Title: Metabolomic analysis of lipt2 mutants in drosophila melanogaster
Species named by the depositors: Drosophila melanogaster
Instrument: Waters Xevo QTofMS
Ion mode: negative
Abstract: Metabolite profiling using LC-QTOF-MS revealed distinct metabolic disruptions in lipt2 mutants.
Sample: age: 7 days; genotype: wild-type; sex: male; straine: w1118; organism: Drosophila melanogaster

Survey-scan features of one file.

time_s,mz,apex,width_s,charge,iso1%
335,99.043,5.1e0,9,-,-
335,143.980,4.1e0,4,-,-
335,156.870,3.0e0,4,-,-
336,157.992,1.7e1,6,-,-
336,116.930,1.2e1,4,-,-
336,663.106,3.0e0,8,-,-
337,134.895,2.6e1,10,-,-
337,94.925,7.1e0,6,-,-
338,91.004,5.1e0,4,-,-
339,142.018,1.4e1,13,-,-
339,61.017,3.0e0,3,-,-
339,112.986,1.7e1,20,-,-
339,110.898,1.7e1,7,-,-
339,134.943,1.2e1,12,-,-
339,192.963,8.1e0,6,-,-
339,338.982,2.0e0,5,-,-
341,92.933,1.2e1,5,-,-
341,143.985,3.0e0,5,-,-
342,197.814,1.1e1,4,-,-
343,202.992,1.8e1,13,-,-
343,103.004,1.1e1,11,-,-
343,234.976,7.1e0,6,-,-
343,104.957,4.1e0,8,-,-
344,100.932,1.4e1,4,-,-
344,112.892,4.1e0,6,-,-
345,134.054,2.0e0,7,-,-
346,314.986,7.1e0,4,-,-
346,117.962,6.6e0,7,-,-
346,190.951,1.9e1,5,-,-
347,136.895,6.1e0,6,-,-
348,174.981,1.5e1,8,-,-
348,199.023,1.0e1,4,-,-
348,241.877,4.1e0,6,-,-
348,252.953,2.1e1,5,-,-
348,192.951,1.2e1,11,-,-
349,92.932,5.1e0,5,-,-
349,103.043,2.0e0,5,-,-
350,195.808,2.1e1,6,-,-
350,157.990,1.5e1,4,-,-
350,144.973,8.1e0,8,-,-
351,214.993,1.4e1,10,-,-
351,117.275,8.1e0,5,-,-
351,100.010,7.6e0,8,-,-
351,157.314,2.0e0,5,-,-
354,109.037,4.1e0,5,-,-
354,459.963,2.0e0,6,-,-
355,181.074,1.5e1,12,-,-
355,87.012,9.1e0,6,-,-
355,60.019,5.1e0,5,-,-
356,102.055,2.0e0,8,-,-
357,130.948,1.3e1,5,-,-
357,102.959,9.1e0,4,-,-
357,224.978,4.1e0,6,-,-
358,385.995,7.1e0,3,-,-
358,238.991,4.1e0,6,-,-
358,144.977,1.1e1,11,-,-
358,94.927,7.1e0,10,-,-
359,181.069,1.4e1,11,-,-
359,178.940,5.1e0,6,-,-
360,190.015,2.9e1,10,-,-
360,336.968,7.1e0,8,-,-
360,120.930,4.1e0,4,-,-
360,131.948,4.1e0,4,-,-
361,239.003,5.1e0,6,-,-
362,201.093,9.3e0,6,-,-
362,80.916,3.0e0,4,-,-
362,228.160,1.3e1,6,-,-
363,128.961,1.8e1,4,-,-
363,134.896,1.3e1,6,-,-
363,87.006,1.1e1,8,-,-
363,322.955,3.0e0,4,-,-
364,197.809,9.1e0,10,-,-
364,91.005,5.1e0,7,-,-
364,156.107,5.1e0,6,-,-
364,320.985,2.0e0,8,-,-
365,134.891,2.2e1,8,-,-
365,145.051,1.3e1,7,-,-
365,174.839,8.1e0,5,-,-
365,188.975,7.1e0,4,-,-
365,73.031,1.4e1,5,-,-
366,116.975,2.3e1,10,-,-
366,116.925,8.1e0,8,-,-
366,390.934,2.0e0,8,-,-
367,130.947,2.3e1,5,-,-
367,89.025,1.4e1,17,-,-
367,160.938,1.4e1,10,-,-
367,195.808,9.1e0,8,-,-
367,118.926,2.7e1,17,-,-
367,181.069,1.9e1,28,-,-
367,134.942,1.3e1,23,-,-
367,74.942,1.0e1,9,-,-
367,254.972,8.0e0,8,-,-
367,266.131,4.2e0,6,-,-
367,98.948,4.1e0,9,-,-
368,190.020,3.0e1,6,-,-
368,100.936,1.9e1,10,-,-
368,87.010,1.7e1,8,-,-
368,92.927,7.1e0,14,-,-
368,60.019,6.0e0,4,-,-
369,92.929,8.1e0,15,-,-
